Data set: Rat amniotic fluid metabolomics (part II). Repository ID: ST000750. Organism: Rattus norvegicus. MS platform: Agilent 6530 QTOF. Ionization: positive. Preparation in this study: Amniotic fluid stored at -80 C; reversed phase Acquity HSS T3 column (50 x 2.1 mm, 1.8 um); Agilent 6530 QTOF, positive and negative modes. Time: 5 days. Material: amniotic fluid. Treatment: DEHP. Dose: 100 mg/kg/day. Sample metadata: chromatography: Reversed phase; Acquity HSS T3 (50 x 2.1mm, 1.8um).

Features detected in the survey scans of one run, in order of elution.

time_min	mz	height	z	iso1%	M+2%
17.32	230.248	7.7e3	1	21	-
17.32	376.261	3.5e3	-	-	-
17.32	139.970	2.5e3	-	-	-
17.32	173.975	2.1e3	-	-	-
17.33	233.154	3.3e3	1	21	-
17.33	282.203	2.5e3	-	-	-
17.33	156.567	2.2e3	-	-	-
17.34	140.988	3.0e3	-	-	-
17.36	491.181	4.9e3	1	24	38
17.38	195.103	9.4e3	1	19	-
17.38	158.053	4.0e3	2	28	-
17.38	149.060	2.2e3	-	-	-
17.39	140.962	2.3e3	-	-	-
17.41	155.030	1.8e3	-	-	-
17.44	209.152	2.0e3	-	-	-
17.44	174.085	1.9e3	-	-	-
17.45	153.573	5.9e3	2	25	-
17.45	249.149	5.1e3	-	-	-
17.45	227.165	2.7e3	-	-	-
17.45	311.119	1.8e3	1	32	-
17.46	123.004	5.4e3	-	-	-
17.46	274.274	3.2e3	-	-	-
17.47	140.992	3.6e3	-	-	-
17.49	255.161	1.9e3	-	-	-
17.51	143.032	2.6e3	-	-	-
17.51	151.038	2.1e3	-	-	-
17.53	334.296	1.9e3	-	-	-
17.56	172.170	8.8e3	1	16	-
17.57	156.992	2.2e3	-	-	-
17.58	200.025	2.8e3	-	-	-
17.58	249.181	2.0e3	-	-	-
17.58	209.153	2.0e3	-	-	-
17.60	243.102	2.0e3	-	-	-
17.60	101.964	1.9e3	-	-	-
17.61	140.990	3.7e3	-	-	-
17.61	168.016	2.5e3	-	-	-
17.62	296.220	2.3e3	-	-	-
17.64	333.238	3.2e3	1	21	-
17.64	373.234	2.0e3	-	-	-
17.66	186.989	4.2e3	-	-	-
17.66	136.042	2.0e3	-	-	-
17.68	279.103	2.1e3	-	-	-
17.69	295.192	8.0e3	-	-	-
17.69	317.174	5.1e3	-	-	-
17.69	187.586	2.2e3	-	-	-
17.70	273.182	4.4e3	1	21	-
17.70	140.993	4.0e3	-	-	-
17.71	269.174	5.0e3	1	21	-
17.71	237.150	3.0e3	-	-	-
17.71	230.249	4.4e3	1	18	-
17.73	230.247	5.6e3	-	-	-
17.73	214.918	2.7e3	-	-	-
17.78	139.968	2.6e3	-	-	-
17.81	207.138	2.2e3	-	-	-
17.81	155.029	1.8e3	-	-	-
17.83	221.151	2.1e3	-	-	-
17.89	479.336	3.2e3	1	37	-
17.89	581.299	2.4e3	1	39	-
17.89	156.992	2.2e3	-	-	-
17.90	409.260	3.9e3	1	34	-
17.93	245.116	4.0e3	1	26	-
17.94	173.977	1.8e3	-	-	-
17.96	280.189	4.9e3	-	-	-
17.96	235.169	4.1e3	-	-	-
17.96	829.376	2.1e3	1	47	46
17.97	129.126	1.9e3	-	-	-
17.98	140.962	2.4e3	-	-	-
17.98	168.024	2.3e3	-	-	-
17.99	301.134	4.0e3	1	20	-
18.00	111.117	2.1e3	-	-	-
18.01	151.037	2.3e3	-	-	-
18.03	152.948	1.8e3	-	-	-
18.07	118.086	2.1e3	-	-	-
18.07	291.192	2.4e3	-	-	-
18.11	156.991	2.1e3	-	-	-
18.13	142.968	5.8e3	-	-	-
18.14	140.962	2.7e3	-	-	-
18.15	170.991	2.0e3	-	-	-
18.16	240.165	2.2e3	-	-	-
18.17	199.170	3.3e3	-	-	-
18.17	111.117	3.2e3	-	-	-
18.17	301.135	2.4e3	-	-	-
18.18	148.581	2.0e3	-	-	-
18.19	105.034	5.7e3	1	13	-
18.19	360.183	3.1e3	1	31	-
18.19	301.132	2.6e3	-	-	-
18.19	415.048	2.6e3	1	34	80
18.19	321.132	2.3e3	-	-	-
18.20	249.044	5.8e3	-	-	-
18.20	332.151	4.4e3	-	-	-
18.20	353.081	4.3e3	-	-	-
18.20	334.098	4.0e3	-	-	-
18.20	360.179	3.0e3	1	31	-
18.20	446.067	2.5e3	-	-	-
18.20	389.049	2.1e3	-	-	-
18.21	346.166	2.6e3	-	-	-
18.22	497.348	2.0e3	1	32	-
18.22	136.037	1.8e3	-	-	-
18.23	581.301	2.0e3	1	30	-
18.24	519.330	2.6e3	1	25	-
18.24	275.163	2.6e3	1	18	-
18.25	156.990	2.3e3	-	-	-
18.25	139.971	1.9e3	-	-	-
18.30	136.043	1.9e3	-	-	-
18.31	614.174	2.4e3	1	39	-
18.33	129.026	3.3e3	-	-	-
18.34	347.222	4.2e3	1	27	-
18.36	140.962	2.4e3	-	-	-
18.37	633.256	5.5e3	1	36	14
18.38	273.112	6.6e3	1	16	-
18.38	197.088	2.6e3	-	-	-
18.38	279.143	2.4e3	-	-	-
18.38	140.068	2.4e3	-	-	-
18.39	285.105	5.5e3	1	22	-
18.39	197.084	3.0e3	-	-	-
18.39	279.139	2.5e3	-	-	-
18.39	239.159	2.4e3	-	-	-
18.39	254.084	2.0e3	-	-	-
18.39	295.111	2.0e3	-	-	-
18.39	461.195	1.8e3	1	41	-
18.40	243.095	3.0e3	-	-	-
18.40	284.118	2.2e3	-	-	-
18.41	235.161	2.1e3	-	-	-
18.45	437.196	4.4e3	1	31	-
18.45	156.990	2.2e3	-	-	-
18.49	251.162	2.1e3	-	-	-
18.49	267.190	1.8e3	-	-	-
18.50	273.145	5.7e3	-	-	-
18.50	235.165	1.8e3	-	-	-
18.51	194.118	3.7e3	-	-	-
18.52	155.029	1.8e3	-	-	-
18.53	305.176	1.9e3	-	-	-
18.55	381.133	2.4e3	1	23	-
18.55	305.170	1.8e3	1	22	-
18.56	143.031	2.5e3	-	-	-
18.59	156.989	2.5e3	-	-	-
18.61	142.970	5.3e3	-	-	-
18.62	519.328	2.5e3	1	35	-
18.62	581.299	1.8e3	1	38	-
18.64	256.132	2.9e3	-	-	-
18.65	419.242	4.6e3	1	31	-
18.65	139.970	2.5e3	-	-	-
18.65	221.152	1.9e3	-	-	-
18.68	304.300	3.7e3	1	29	-
18.69	142.967	5.5e3	-	-	-
18.69	583.257	2.8e3	-	-	-
18.70	583.252	2.7e3	-	-	-
18.71	228.195	3.9e3	-	-	-
18.71	297.221	3.4e3	-	-	-
18.73	140.962	2.7e3	-	-	-
18.74	168.016	2.5e3	-	-	-
18.75	221.159	1.8e3	-	-	-
18.76	198.186	4.7e3	-	-	-
18.76	151.036	2.4e3	-	-	-
18.76	173.973	1.9e3	-	-	-
18.77	220.167	5.7e3	-	-	-
18.77	222.959	1.8e3	-	-	-
18.77	315.158	2.8e3	1	22	-
18.78	315.155	2.4e3	1	26	-
18.82	140.993	4.5e3	-	-	-
18.83	139.970	2.1e3	-	-	-
18.85	333.241	4.3e3	1	28	-
18.86	135.116	7.1e3	1	18	-
18.86	153.591	6.2e3	2	24	-
18.86	351.240	2.3e3	-	-	-
18.87	153.127	6.5e3	1	13	-
18.87	311.223	3.1e3	-	-	-
18.87	174.103	2.7e3	2	30	-
18.87	173.972	2.0e3	-	-	-
18.87	310.235	6.3e3	-	-	-
18.87	97.981	4.6e3	-	-	-
18.87	278.209	4.0e3	-	-	-
18.87	256.227	2.6e3	-	-	-
18.87	145.086	2.6e3	-	-	-
18.87	174.106	2.3e3	2	36	-
18.87	235.166	1.9e3	-	-	-
18.88	194.116	3.1e3	-	-	-
18.92	140.992	4.2e3	-	-	-
18.92	252.129	3.4e3	-	-	-
18.93	461.326	2.7e3	1	38	-
18.94	479.337	7.8e3	1	29	11
18.94	581.300	7.1e3	1	38	12
18.94	97.971	4.8e3	-	-	-
18.94	319.198	3.2e3	-	-	-
18.97	315.157	2.4e3	-	-	-
18.98	265.179	4.6e3	-	-	-
18.99	136.042	1.8e3	-	-	-
19.00	156.991	2.1e3	-	-	-
19.01	273.149	1.9e3	-	-	-
19.02	347.184	2.4e3	-	-	-
19.04	173.973	2.0e3	-	-	-
19.05	214.918	3.1e3	-	-	-
19.05	143.030	2.4e3	-	-	-
19.07	140.993	4.5e3	-	-	-
19.07	139.970	2.0e3	-	-	-
19.07	86.960	1.9e3	-	-	-
19.07	343.296	4.7e3	1	27	-
19.07	365.277	3.3e3	1	24	-
19.07	503.335	1.9e3	-	-	-
19.11	210.190	1.9e3	-	-	-
